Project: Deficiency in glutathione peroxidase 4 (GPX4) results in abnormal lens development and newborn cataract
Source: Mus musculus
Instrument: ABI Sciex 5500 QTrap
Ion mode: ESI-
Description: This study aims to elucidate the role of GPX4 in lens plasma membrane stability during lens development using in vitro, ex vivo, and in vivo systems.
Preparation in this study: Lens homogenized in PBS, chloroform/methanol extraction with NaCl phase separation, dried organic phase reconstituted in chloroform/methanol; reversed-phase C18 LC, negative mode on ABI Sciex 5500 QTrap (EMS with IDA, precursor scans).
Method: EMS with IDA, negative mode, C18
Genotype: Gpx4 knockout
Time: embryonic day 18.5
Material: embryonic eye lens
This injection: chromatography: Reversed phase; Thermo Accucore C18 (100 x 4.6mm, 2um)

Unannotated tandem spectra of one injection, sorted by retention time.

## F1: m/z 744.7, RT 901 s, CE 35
744.3 | 946 / 704.8 | 478 / 684.7 | 133 / 664.7 | 88 / 644.7 | 106 / 604.5 | 88 / 584.5 | 115 / 540.4 | 88 / 538.6 | 88 / 524.5 | 88 / 520.6 | 141 / 506.4 | 97 / 505.8 | 106 / 504.2 | 159 / 500.5 | 141 / 492.4 | 80 / 486.6 | 133 / 482.3 | 115 / 479.7 | 318 / 460.7 | 88 / 438.4 | 80 / 396.7 | 159 / 378.4 | 141 / 342.5 | 106 / 282.4 | 71 / 281.4 | 71 / 280.6 | 999 / 254.5 | 442

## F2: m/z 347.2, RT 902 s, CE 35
347.4 | 81 / 326.4 | 414 / 318.7 | 57 / 306.4 | 458 / 302.3 | 67 / 300.5 | 219 / 298.3 | 47 / 286.2 | 151 / 282.3 | 67 / 278.4 | 47 / 266.9 | 168 / 266.3 | 77 / 262.2 | 151 / 246.2 | 61 / 244.3 | 101 / 242.3 | 118 / 240.5 | 999 / 239.3 | 67 / 238.3 | 88 / 218.5 | 50 / 199.0 | 61 / 198.3 | 259 / 196.8 | 47 / 194.5 | 108 / 188.1 | 54 / 174.7 | 101 / 156.3 | 94 / 130.4 | 88

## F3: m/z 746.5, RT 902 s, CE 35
746.7 | 357 / 746.3 | 313 / 706.5 | 116 / 666.6 | 112 / 586.5 | 72 / 580.6 | 52 / 577.6 | 60 / 546.5 | 64 / 534.5 | 56 / 528.3 | 56 / 522.7 | 297 / 507.7 | 193 / 506.9 | 72 / 504.5 | 80 / 462.8 | 96 / 417.7 | 48 / 406.4 | 145 / 400.7 | 48 / 398.2 | 60 / 352.6 | 64 / 330.5 | 72 / 322.4 | 48 / 310.5 | 160 / 282.6 | 397 / 280.6 | 72 / 270.4 | 60 / 255.6 | 76 / 254.6 | 999

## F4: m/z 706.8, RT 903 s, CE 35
706.7 | 999 / 686.7 | 153 / 647.3 | 145 / 646.6 | 395 / 626.5 | 242 / 586.2 | 129 / 562.6 | 153 / 522.5 | 250 / 502.5 | 177 / 500.7 | 185 / 498.6 | 290 / 492.5 | 169 / 482.4 | 330 / 480.5 | 185 / 466.7 | 137 / 454.4 | 137 / 448.3 | 169 / 442.6 | 306 / 440.5 | 169 / 422.4 | 185 / 404.4 | 137 / 372.1 | 201 / 360.6 | 210 / 358.6 | 218 / 346.4 | 129 / 336.4 | 193 / 325.5 | 201 / 306.4 | 177

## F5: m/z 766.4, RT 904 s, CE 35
766.2 | 186 / 746.7 | 111 / 726.7 | 107 / 718.9 | 193 / 706.2 | 505 / 646.7 | 97 / 626.5 | 100 / 565.3 | 269 / 563.2 | 226 / 483.5 | 129 / 479.8 | 261 / 467.8 | 172 / 466.7 | 175 / 465.8 | 140 / 462.4 | 111 / 454.4 | 107 / 420.5 | 115 / 405.8 | 107 / 377.5 | 129 / 374.3 | 86 / 352.4 | 97 / 330.8 | 208 / 322.6 | 107 / 304.4 | 132 / 303.7 | 93 / 302.6 | 999 / 282.7 | 186 / 255.5 | 158

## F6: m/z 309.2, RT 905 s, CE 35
309.4 | 173 / 288.4 | 209 / 280.3 | 41 / 268.5 | 123 / 266.2 | 32 / 260.3 | 150 / 248.3 | 150 / 246.4 | 54 / 244.3 | 209 / 240.5 | 204 / 228.6 | 132 / 224.5 | 436 / 223.4 | 64 / 222.3 | 209 / 220.5 | 132 / 208.6 | 318 / 208.2 | 82 / 204.3 | 999 / 200.1 | 41 / 188.5 | 64 / 180.2 | 132 / 168.4 | 109 / 151.4 | 204

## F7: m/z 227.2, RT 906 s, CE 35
227.5 | 99 / 207.3 | 47 / 206.4 | 612 / 198.4 | 103 / 186.5 | 375 / 182.8 | 292 / 178.7 | 43 / 178.2 | 119 / 166.8 | 39 / 166.3 | 115 / 162.3 | 999 / 156.2 | 36 / 154.3 | 83 / 142.3 | 529 / 139.1 | 39 / 138.4 | 79 / 130.4 | 32 / 128.2 | 99 / 110.3 | 63

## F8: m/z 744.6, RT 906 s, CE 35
744.7 | 250 / 704.7 | 100 / 618.6 | 130 / 604.6 | 150 / 602.4 | 70 / 600.5 | 60 / 576.5 | 90 / 560.5 | 100 / 540.7 | 60 / 530.3 | 60 / 505.9 | 140 / 505.5 | 80 / 479.8 | 260 / 461.9 | 90 / 452.4 | 60 / 436.3 | 130 / 420.3 | 50 / 386.7 | 60 / 382.4 | 40 / 369.4 | 80 / 352.5 | 170 / 348.3 | 80 / 308.3 | 240 / 283.6 | 50 / 282.8 | 120 / 282.2 | 230 / 280.6 | 999 / 254.5 | 370

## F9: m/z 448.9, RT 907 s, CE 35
428.3 | 769 / 408.5 | 659 / 388.5 | 615 / 384.6 | 384 / 380.5 | 220 / 378.1 | 231 / 368.4 | 835 / 366.7 | 165 / 364.3 | 220 / 360.4 | 450 / 350.3 | 264 / 348.5 | 220 / 344.4 | 231 / 340.5 | 439 / 338.5 | 143 / 328.3 | 406 / 324.5 | 999 / 320.3 | 253 / 304.3 | 714 / 302.3 | 714 / 300.4 | 307 / 297.9 | 505 / 284.5 | 143 / 282.3 | 198 / 264.5 | 373 / 262.3 | 198 / 238.4 | 187 / 170.4 | 132

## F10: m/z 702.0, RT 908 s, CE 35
701.6 | 999 / 681.7 | 307 / 641.6 | 323 / 621.7 | 261 / 601.6 | 400 / 557.5 | 277 / 517.5 | 476 / 503.4 | 307 / 475.5 | 215 / 463.6 | 261 / 459.6 | 246 / 455.8 | 415 / 453.6 | 353 / 444.5 | 277 / 437.5 | 476 / 435.4 | 215 / 433.5 | 292 / 419.4 | 246 / 417.4 | 246 / 416.0 | 277 / 408.4 | 215 / 396.4 | 323 / 391.4 | 307 / 388.5 | 338 / 356.5 | 230 / 299.4 | 277 / 281.6 | 277 / 254.3 | 476

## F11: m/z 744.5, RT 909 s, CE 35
744.2 | 525 / 682.6 | 45 / 580.3 | 65 / 548.5 | 52 / 530.4 | 78 / 521.4 | 104 / 505.7 | 65 / 500.4 | 32 / 479.7 | 266 / 461.8 | 39 / 454.3 | 84 / 434.3 | 32 / 410.3 | 58 / 388.5 | 39 / 383.3 | 123 / 381.3 | 39 / 374.5 | 78 / 370.8 | 65 / 316.5 | 65 / 308.7 | 220 / 282.6 | 45 / 282.3 | 32 / 281.8 | 175 / 280.7 | 999 / 254.6 | 779 / 252.4 | 195

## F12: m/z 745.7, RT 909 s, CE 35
745.4 | 904 / 725.5 | 243 / 705.4 | 67 / 661.6 | 54 / 617.6 | 351 / 521.6 | 121 / 506.8 | 162 / 505.5 | 81 / 495.4 | 54 / 494.0 | 445 / 488.7 | 95 / 480.7 | 257 / 479.6 | 162 / 473.5 | 95 / 439.4 | 40 / 418.9 | 121 / 385.2 | 54 / 373.4 | 162 / 283.6 | 81 / 282.1 | 54 / 281.6 | 297 / 280.6 | 999 / 255.8 | 54 / 254.5 | 297 / 227.2 | 54 / 152.3 | 40

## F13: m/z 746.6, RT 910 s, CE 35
686.9 | 285 / 560.4 | 198 / 557.7 | 132 / 520.3 | 77 / 510.6 | 99 / 502.5 | 121 / 490.8 | 66 / 486.6 | 88 / 482.9 | 88 / 476.6 | 132 / 464.6 | 33 / 462.4 | 88 / 460.7 | 154 / 456.7 | 198 / 454.5 | 110 / 430.3 | 121 / 422.4 | 66 / 410.5 | 44 / 402.6 | 132 / 400.4 | 263 / 394.5 | 66 / 364.5 | 66 / 362.5 | 44 / 346.3 | 99 / 344.5 | 110 / 342.3 | 154 / 281.6 | 220 / 254.6 | 999

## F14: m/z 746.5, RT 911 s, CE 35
746.5 | 606 / 726.8 | 66 / 646.7 | 52 / 626.7 | 52 / 606.7 | 76 / 546.7 | 57 / 540.7 | 95 / 532.7 | 43 / 524.5 | 57 / 522.5 | 47 / 520.7 | 71 / 511.3 | 57 / 507.8 | 208 / 488.4 | 47 / 486.8 | 43 / 482.6 | 71 / 479.9 | 47 / 476.5 | 99 / 462.5 | 47 / 434.7 | 256 / 432.3 | 52 / 414.3 | 43 / 402.5 | 137 / 372.4 | 57 / 282.6 | 492 / 281.5 | 99 / 255.6 | 166 / 254.6 | 999

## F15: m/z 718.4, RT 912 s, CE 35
718.8 | 173 / 718.0 | 626 / 700.8 | 80 / 639.0 | 120 / 598.5 | 67 / 593.2 | 220 / 584.6 | 47 / 533.5 | 53 / 532.7 | 33 / 530.5 | 60 / 529.5 | 47 / 514.4 | 67 / 479.6 | 127 / 472.4 | 146 / 460.7 | 47 / 452.6 | 133 / 448.1 | 93 / 428.2 | 93 / 422.6 | 47 / 383.5 | 33 / 380.4 | 33 / 352.5 | 100 / 342.3 | 53 / 255.3 | 213 / 254.6 | 999

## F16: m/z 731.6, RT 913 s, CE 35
731.5 | 999 / 711.8 | 430 / 645.8 | 166 / 616.7 | 375 / 611.6 | 264 / 589.4 | 222 / 571.8 | 125 / 567.5 | 222 / 531.6 | 139 / 527.6 | 347 / 499.2 | 166 / 492.7 | 624 / 491.8 | 555 / 488.3 | 291 / 483.5 | 139 / 479.5 | 125 / 472.7 | 416 / 467.3 | 139 / 466.6 | 222 / 457.4 | 333 / 448.3 | 111 / 445.5 | 125 / 423.4 | 208 / 402.6 | 222 / 365.3 | 305 / 334.5 | 166 / 255.6 | 375 / 254.8 | 139

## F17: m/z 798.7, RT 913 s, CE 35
798.4 | 999 / 778.9 | 42 / 738.7 | 39 / 718.8 | 32 / 698.7 | 31 / 678.7 | 69 / 674.6 | 27 / 654.7 | 25 / 638.5 | 41 / 632.6 | 27 / 574.4 | 91 / 533.3 | 45 / 526.4 | 25 / 518.4 | 45 / 510.4 | 23 / 500.4 | 42 / 472.6 | 53 / 458.5 | 25 / 452.7 | 37 / 416.4 | 37 / 398.5 | 49 / 394.4 | 25 / 362.3 | 23 / 354.1 | 23 / 342.6 | 44 / 336.6 | 24 / 334.5 | 31 / 308.9 | 34

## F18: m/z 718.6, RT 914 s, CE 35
718.6 | 270 / 698.9 | 92 / 658.8 | 127 / 638.7 | 57 / 598.5 | 61 / 594.7 | 96 / 574.7 | 57 / 558.3 | 122 / 554.3 | 65 / 550.5 | 70 / 544.5 | 79 / 494.3 | 153 / 479.8 | 161 / 474.5 | 127 / 472.5 | 153 / 466.3 | 79 / 461.7 | 74 / 454.3 | 96 / 448.2 | 61 / 440.6 | 79 / 436.5 | 65 / 434.6 | 65 / 430.3 | 57 / 428.3 | 65 / 414.7 | 92 / 402.4 | 105 / 280.4 | 96 / 254.6 | 999

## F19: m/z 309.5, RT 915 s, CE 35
309.5 | 999 / 290.3 | 31 / 289.3 | 271 / 266.2 | 52 / 264.5 | 31 / 249.5 | 52 / 248.0 | 312 / 228.1 | 104 / 225.8 | 156 / 224.2 | 104 / 223.5 | 156 / 221.4 | 42 / 218.9 | 125 / 208.4 | 239 / 205.4 | 166 / 204.3 | 572 / 191.3 | 83 / 184.4 | 31 / 183.3 | 62 / 180.8 | 31 / 165.4 | 271 / 151.0 | 302 / 150.1 | 52

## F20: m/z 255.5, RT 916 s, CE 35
255.5 | 999 / 236.5 | 65 / 235.5 | 215 / 228.6 | 137 / 218.8 | 59 / 216.8 | 52 / 215.3 | 85 / 212.7 | 26 / 211.4 | 91 / 208.2 | 65 / 206.3 | 65 / 195.8 | 78 / 193.8 | 235 / 191.6 | 157 / 187.3 | 91 / 175.4 | 20 / 170.3 | 254 / 169.5 | 39 / 166.4 | 78 / 154.1 | 13 / 140.5 | 26

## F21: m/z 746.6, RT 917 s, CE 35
746.7 | 582 / 726.7 | 177 / 686.6 | 245 / 602.4 | 171 / 582.6 | 137 / 562.8 | 91 / 560.6 | 228 / 538.4 | 91 / 522.5 | 143 / 507.8 | 377 / 502.3 | 91 / 478.4 | 91 / 466.6 | 131 / 463.8 | 137 / 444.8 | 91 / 422.2 | 91 / 410.3 | 143 / 358.8 | 171 / 348.8 | 86 / 337.4 | 91 / 318.5 | 91 / 310.8 | 137 / 304.3 | 108 / 282.7 | 365 / 281.6 | 86 / 280.9 | 126 / 255.3 | 103 / 254.7 | 999

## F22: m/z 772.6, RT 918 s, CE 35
772.3 | 999 / 733.0 | 131 / 712.6 | 172 / 692.9 | 121 / 568.5 | 50 / 548.7 | 101 / 518.5 | 101 / 508.6 | 131 / 507.9 | 50 / 504.5 | 303 / 498.4 | 50 / 462.2 | 91 / 458.5 | 141 / 446.8 | 61 / 418.3 | 91 / 416.4 | 50 / 408.6 | 81 / 390.3 | 141 / 374.6 | 242 / 356.6 | 91 / 330.4 | 101 / 320.2 | 61 / 316.5 | 91 / 308.6 | 858 / 300.5 | 182 / 282.5 | 131 / 280.7 | 545 / 254.6 | 81

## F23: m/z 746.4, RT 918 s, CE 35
746.2 | 662 / 725.8 | 72 / 708.8 | 72 / 706.4 | 108 / 666.7 | 96 / 586.6 | 120 / 551.4 | 72 / 531.7 | 144 / 507.8 | 554 / 501.6 | 72 / 500.5 | 156 / 497.4 | 205 / 494.4 | 96 / 481.2 | 361 / 477.3 | 108 / 470.4 | 108 / 462.4 | 566 / 446.4 | 96 / 436.6 | 72 / 374.6 | 169 / 368.4 | 60 / 365.4 | 96 / 320.4 | 181 / 283.6 | 205 / 282.4 | 675 / 280.5 | 120 / 255.4 | 205 / 254.5 | 999

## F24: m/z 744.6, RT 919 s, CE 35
724.6 | 80 / 644.6 | 92 / 584.5 | 80 / 540.4 | 43 / 529.9 | 55 / 525.6 | 92 / 512.4 | 61 / 500.5 | 129 / 496.3 | 92 / 492.5 | 122 / 480.6 | 92 / 479.7 | 67 / 461.6 | 61 / 450.6 | 61 / 432.5 | 74 / 394.5 | 110 / 376.7 | 74 / 354.7 | 98 / 352.5 | 43 / 338.4 | 74 / 332.6 | 49 / 327.2 | 37 / 308.5 | 37 / 282.5 | 104 / 281.6 | 74 / 280.6 | 999 / 254.8 | 294 / 252.4 | 129

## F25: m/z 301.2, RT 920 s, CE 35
301.3 | 63 / 280.5 | 394 / 260.3 | 420 / 252.3 | 59 / 240.5 | 999 / 236.5 | 59 / 232.4 | 147 / 220.3 | 77 / 216.4 | 265 / 198.4 | 483 / 197.3 | 144 / 196.4 | 284 / 192.5 | 96 / 176.4 | 96 / 156.3 | 406 / 155.3 | 66 / 152.1 | 37 / 148.3 | 122 / 132.3 | 44

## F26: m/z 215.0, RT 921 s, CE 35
194.3 | 109 / 166.3 | 200 / 156.4 | 999 / 155.5 | 163 / 154.3 | 890 / 128.5 | 245

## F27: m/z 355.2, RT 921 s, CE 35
334.4 | 786 / 314.3 | 999 / 310.5 | 118 / 306.6 | 142 / 294.5 | 154 / 290.4 | 106 / 288.3 | 59 / 286.5 | 130 / 274.3 | 260 / 270.2 | 166 / 268.2 | 41 / 266.4 | 343 / 254.4 | 95 / 250.4 | 59 / 248.6 | 71 / 246.1 | 130 / 232.2 | 171 / 230.5 | 201 / 226.4 | 71 / 222.3 | 59 / 210.4 | 331 / 206.3 | 219 / 204.4 | 130 / 198.2 | 112 / 196.0 | 71 / 178.7 | 59

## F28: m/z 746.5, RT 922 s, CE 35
746.5 | 562 / 726.7 | 116 / 686.7 | 158 / 642.7 | 93 / 606.5 | 186 / 602.7 | 125 / 562.6 | 102 / 542.4 | 102 / 540.8 | 181 / 526.5 | 84 / 522.2 | 84 / 519.9 | 93 / 507.7 | 176 / 502.5 | 167 / 488.8 | 98 / 480.7 | 93 / 466.6 | 125 / 421.3 | 84 / 418.3 | 149 / 404.2 | 167 / 396.4 | 121 / 391.6 | 98 / 376.3 | 84 / 362.5 | 116 / 312.3 | 84 / 282.6 | 539 / 280.7 | 102 / 254.6 | 999

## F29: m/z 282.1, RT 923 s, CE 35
264.7 | 328 / 263.5 | 224 / 261.3 | 432 / 253.5 | 89 / 248.1 | 119 / 241.1 | 999 / 239.4 | 224 / 237.2 | 149 / 235.2 | 358 / 233.5 | 313 / 222.2 | 45 / 221.5 | 894 / 215.4 | 268 / 214.3 | 149 / 213.2 | 179 / 201.1 | 447 / 197.7 | 194 / 197.3 | 268 / 193.4 | 596 / 191.3 | 60 / 177.6 | 209 / 168.3 | 134 / 157.2 | 104 / 147.6 | 89

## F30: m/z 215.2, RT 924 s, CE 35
215.4 | 410 / 194.0 | 232 / 186.1 | 170 / 166.5 | 259 / 157.0 | 143 / 156.4 | 999 / 155.6 | 366 / 154.2 | 874

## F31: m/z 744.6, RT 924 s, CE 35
744.8 | 333 / 744.2 | 447 / 724.7 | 175 / 644.6 | 53 / 604.5 | 88 / 584.5 | 79 / 540.5 | 96 / 538.4 | 53 / 512.6 | 70 / 510.7 | 53 / 506.0 | 316 / 502.1 | 210 / 496.4 | 70 / 480.0 | 114 / 478.5 | 140 / 440.2 | 53 / 430.6 | 263 / 423.4 | 158 / 416.4 | 79 / 366.9 | 44 / 364.6 | 44 / 352.5 | 219 / 342.4 | 175 / 329.9 | 35 / 316.8 | 44 / 314.3 | 53 / 280.6 | 999 / 254.6 | 456

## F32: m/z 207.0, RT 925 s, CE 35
191.5 | 113 / 186.3 | 999 / 178.4 | 957 / 166.4 | 675 / 162.3 | 851 / 160.4 | 113 / 158.3 | 548 / 146.3 | 190 / 142.4 | 317 / 138.4 | 148 / 134.5 | 84 / 121.6 | 99 / 118.1 | 197

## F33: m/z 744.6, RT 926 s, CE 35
744.5 | 200 / 684.6 | 93 / 664.5 | 173 / 624.5 | 147 / 608.5 | 160 / 604.6 | 53 / 576.6 | 107 / 564.5 | 200 / 520.6 | 80 / 500.5 | 173 / 498.6 | 80 / 479.5 | 107 / 478.4 | 53 / 476.7 | 227 / 470.3 | 173 / 462.9 | 67 / 406.6 | 293 / 402.4 | 53 / 390.3 | 53 / 354.5 | 133 / 352.5 | 80 / 327.6 | 120 / 300.4 | 53 / 282.6 | 306 / 280.6 | 999 / 254.4 | 120 / 224.6 | 240 / 121.7 | 67

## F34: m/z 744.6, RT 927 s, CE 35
744.2 | 733 / 704.7 | 113 / 624.4 | 145 / 604.6 | 48 / 576.4 | 40 / 572.5 | 64 / 536.8 | 97 / 520.5 | 56 / 516.6 | 234 / 480.6 | 121 / 479.5 | 113 / 474.6 | 81 / 459.8 | 113 / 458.4 | 48 / 437.4 | 48 / 434.5 | 129 / 426.3 | 81 / 424.4 | 32 / 380.4 | 40 / 334.6 | 153 / 325.5 | 72 / 311.3 | 32 / 282.5 | 97 / 280.8 | 999 / 255.1 | 56 / 254.5 | 218

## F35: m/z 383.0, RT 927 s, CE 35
364.4 | 245 / 362.4 | 999 / 342.4 | 880 / 334.3 | 105 / 322.4 | 989 / 320.6 | 88 / 318.4 | 179 / 316.3 | 95 / 314.6 | 126 / 303.5 | 165 / 302.3 | 484 / 299.4 | 42 / 298.5 | 273 / 294.7 | 42 / 282.5 | 116 / 278.5 | 102 / 274.4 | 144 / 264.3 | 39 / 262.4 | 189 / 258.3 | 228 / 256.1 | 112 / 254.5 | 95 / 238.4 | 329 / 236.4 | 60 / 228.3 | 60 / 218.6 | 154 / 208.3 | 91 / 204.2 | 49

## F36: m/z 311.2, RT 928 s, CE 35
311.5 | 467 / 292.4 | 333 / 290.4 | 999 / 270.4 | 855 / 266.3 | 182 / 264.7 | 55 / 262.3 | 127 / 251.2 | 48 / 250.3 | 657 / 242.4 | 333 / 230.9 | 55 / 230.4 | 460 / 226.3 | 222 / 222.4 | 309 / 221.0 | 166 / 220.1 | 48 / 210.2 | 40 / 206.7 | 206 / 206.2 | 40 / 205.0 | 190 / 198.3 | 158 / 194.6 | 214 / 194.1 | 111 / 186.3 | 333 / 180.8 | 40 / 180.1 | 55 / 158.2 | 48 / 148.1 | 48

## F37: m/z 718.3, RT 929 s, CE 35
697.8 | 80 / 677.7 | 45 / 637.6 | 41 / 617.6 | 77 / 597.6 | 54 / 572.5 | 35 / 554.7 | 57 / 511.6 | 70 / 490.2 | 45 / 479.8 | 105 / 473.7 | 61 / 443.3 | 45 / 425.5 | 51 / 419.6 | 38 / 405.6 | 48 / 400.4 | 32 / 386.5 | 38 / 371.4 | 73 / 254.7 | 999

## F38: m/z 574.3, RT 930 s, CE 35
574.5 | 482 / 553.6 | 741 / 533.6 | 612 / 515.6 | 258 / 513.5 | 999 / 493.6 | 362 / 485.7 | 241 / 473.4 | 560 / 453.5 | 336 / 445.3 | 336 / 430.5 | 370 / 429.5 | 301 / 427.3 | 232 / 425.5 | 276 / 410.5 | 258 / 409.4 | 465 / 408.5 | 258 / 401.2 | 232 / 397.4 | 284 / 390.5 | 232 / 389.4 | 370 / 379.4 | 250 / 342.4 | 232 / 333.6 | 224 / 320.4 | 457 / 319.4 | 215 / 301.5 | 276 / 297.8 | 284

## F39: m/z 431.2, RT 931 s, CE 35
410.4 | 999 / 392.2 | 118 / 390.4 | 931 / 370.4 | 679 / 362.5 | 317 / 350.4 | 547 / 346.4 | 128 / 342.5 | 154 / 330.4 | 416 / 326.4 | 525 / 324.4 | 240 / 322.3 | 166 / 320.6 | 96 / 316.3 | 138 / 314.6 | 115 / 306.3 | 714 / 304.6 | 358 / 303.7 | 122 / 302.4 | 186 / 300.6 | 141 / 298.3 | 131 / 284.5 | 154 / 266.4 | 138 / 262.5 | 99 / 238.4 | 147 / 210.1 | 134 / 204.3 | 106 / 192.4 | 96

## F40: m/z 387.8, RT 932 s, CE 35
367.4 | 356 / 359.4 | 65 / 347.4 | 272 / 344.0 | 44 / 341.6 | 788 / 340.5 | 54 / 339.3 | 65 / 329.5 | 40 / 327.5 | 301 / 324.1 | 47 / 307.5 | 174 / 303.6 | 36 / 299.2 | 283 / 282.4 | 65 / 281.5 | 999 / 280.7 | 214 / 240.3 | 33 / 239.5 | 893 / 238.4 | 654 / 220.4 | 44 / 214.4 | 80 / 214.0 | 65 / 197.3 | 211 / 196.3 | 47 / 171.5 | 36

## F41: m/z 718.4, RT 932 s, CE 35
718.6 | 278 / 718.1 | 283 / 658.7 | 80 / 657.6 | 75 / 638.6 | 96 / 634.5 | 53 / 618.6 | 102 / 594.7 | 198 / 574.4 | 53 / 554.6 | 230 / 534.5 | 112 / 529.8 | 48 / 494.7 | 107 / 490.5 | 96 / 479.8 | 53 / 474.5 | 59 / 471.2 | 80 / 462.0 | 48 / 456.4 | 43 / 430.4 | 43 / 414.3 | 43 / 398.4 | 53 / 386.4 | 80 / 376.4 | 102 / 364.5 | 53 / 322.5 | 48 / 310.3 | 43 / 254.6 | 999

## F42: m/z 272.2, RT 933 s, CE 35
251.4 | 999 / 243.5 | 68 / 231.4 | 477 / 227.3 | 170 / 225.4 | 545 / 223.5 | 420 / 211.2 | 681 / 207.4 | 68 / 203.4 | 45 / 201.0 | 136 / 191.3 | 170 / 186.4 | 159 / 183.4 | 136 / 181.3 | 148 / 166.4 | 148 / 140.2 | 238 / 124.1 | 216

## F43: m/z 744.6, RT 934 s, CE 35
744.5 | 999 / 726.6 | 102 / 724.5 | 102 / 684.7 | 128 / 644.3 | 85 / 620.6 | 128 / 598.4 | 85 / 560.5 | 162 / 540.5 | 188 / 524.7 | 102 / 520.5 | 77 / 505.9 | 77 / 492.5 | 154 / 484.3 | 145 / 480.6 | 188 / 479.7 | 171 / 476.4 | 137 / 450.0 | 230 / 444.4 | 120 / 426.2 | 68 / 354.5 | 102 / 350.6 | 102 / 338.6 | 256 / 318.2 | 128 / 282.6 | 171 / 281.5 | 196 / 280.6 | 973 / 254.4 | 444

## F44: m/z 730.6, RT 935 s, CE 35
730.6 | 350 / 710.6 | 120 / 690.7 | 230 / 670.7 | 248 / 650.7 | 145 / 627.5 | 230 / 622.6 | 171 / 566.4 | 179 / 562.6 | 154 / 518.5 | 85 / 498.2 | 102 / 491.8 | 999 / 482.5 | 85 / 473.7 | 145 / 465.8 | 145 / 463.8 | 213 / 452.0 | 154 / 437.3 | 154 / 424.4 | 102 / 402.1 | 85 / 400.9 | 68 / 380.5 | 77 / 376.7 | 171 / 344.5 | 102 / 334.5 | 145 / 322.4 | 367 / 280.9 | 299 / 254.4 | 990

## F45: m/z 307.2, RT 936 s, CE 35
286.4 | 599 / 266.4 | 999 / 246.4 | 410 / 242.4 | 88 / 240.4 | 92 / 238.5 | 203 / 226.3 | 124 / 224.5 | 83 / 222.5 | 244 / 220.4 | 249 / 206.3 | 32 / 202.4 | 120 / 198.6 | 180 / 182.3 | 106 / 176.5 | 101 / 158.1 | 74 / 144.1 | 37 / 134.3 | 92

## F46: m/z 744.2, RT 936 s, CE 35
744.3 | 236 / 723.9 | 54 / 703.7 | 82 / 599.4 | 64 / 583.5 | 64 / 577.6 | 109 / 547.5 | 91 / 529.8 | 45 / 484.9 | 73 / 479.8 | 354 / 477.6 | 36 / 475.4 | 36 / 465.7 | 109 / 461.8 | 163 / 447.4 | 45 / 443.2 | 36 / 439.5 | 73 / 431.3 | 36 / 369.5 | 73 / 282.8 | 54 / 280.4 | 999 / 254.6 | 563

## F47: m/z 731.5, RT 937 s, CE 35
731.3 | 999 / 713.6 | 138 / 627.5 | 46 / 624.3 | 31 / 561.1 | 246 / 519.5 | 61 / 507.3 | 92 / 492.5 | 61 / 473.5 | 184 / 472.7 | 123 / 458.5 | 77 / 453.5 | 138 / 447.4 | 77 / 402.8 | 61 / 402.0 | 461 / 400.6 | 215 / 392.6 | 61 / 382.5 | 215 / 366.4 | 61 / 255.7 | 46 / 254.6 | 261

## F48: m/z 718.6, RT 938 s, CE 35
718.6 | 579 / 698.6 | 108 / 678.6 | 116 / 658.7 | 81 / 638.7 | 108 / 618.6 | 224 / 608.6 | 81 / 598.6 | 89 / 594.4 | 93 / 534.5 | 93 / 514.4 | 174 / 492.5 | 93 / 490.4 | 85 / 479.8 | 378 / 474.4 | 139 / 448.2 | 116 / 446.3 | 69 / 444.1 | 100 / 408.4 | 120 / 388.4 | 69 / 370.6 | 123 / 364.5 | 81 / 344.3 | 120 / 340.5 | 154 / 316.4 | 66 / 304.4 | 69 / 255.4 | 135 / 254.5 | 999

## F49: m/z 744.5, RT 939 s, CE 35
744.4 | 609 / 723.4 | 97 / 704.6 | 54 / 684.6 | 44 / 606.7 | 44 / 578.7 | 78 / 538.7 | 68 / 532.4 | 59 / 514.4 | 54 / 504.5 | 88 / 500.6 | 49 / 498.5 | 88 / 479.8 | 127 / 477.7 | 39 / 461.5 | 78 / 460.4 | 39 / 436.8 | 39 / 417.3 | 39 / 416.1 | 54 / 409.2 | 200 / 382.4 | 88 / 366.6 | 88 / 330.5 | 39 / 328.2 | 49 / 282.8 | 68 / 280.6 | 999 / 254.8 | 507 / 254.3 | 63

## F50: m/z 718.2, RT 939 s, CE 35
718.3 | 286 / 657.4 | 59 / 637.7 | 65 / 617.6 | 113 / 597.5 | 76 / 591.8 | 54 / 585.8 | 43 / 582.3 | 54 / 557.6 | 38 / 544.4 | 49 / 513.5 | 270 / 509.4 | 54 / 505.3 | 146 / 499.3 | 49 / 479.8 | 167 / 476.4 | 43 / 449.4 | 76 / 447.6 | 162 / 405.5 | 59 / 404.5 | 43 / 399.3 | 32 / 393.4 | 38 / 389.2 | 113 / 355.6 | 97 / 331.4 | 65 / 282.7 | 243 / 255.2 | 54 / 254.6 | 999

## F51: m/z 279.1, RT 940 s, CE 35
258.6 | 289 / 258.1 | 533 / 250.3 | 289 / 239.7 | 388 / 238.5 | 999 / 230.9 | 67 / 222.6 | 200 / 219.9 | 111 / 218.5 | 589 / 214.1 | 400 / 210.6 | 510 / 202.1 | 111 / 198.2 | 222 / 192.2 | 100 / 190.3 | 655 / 186.6 | 311 / 182.9 | 178 / 172.3 | 211 / 168.1 | 166 / 166.7 | 266 / 158.2 | 100 / 151.1 | 133 / 148.4 | 133 / 146.4 | 222 / 143.9 | 111 / 142.2 | 155 / 134.3 | 244 / 132.5 | 166
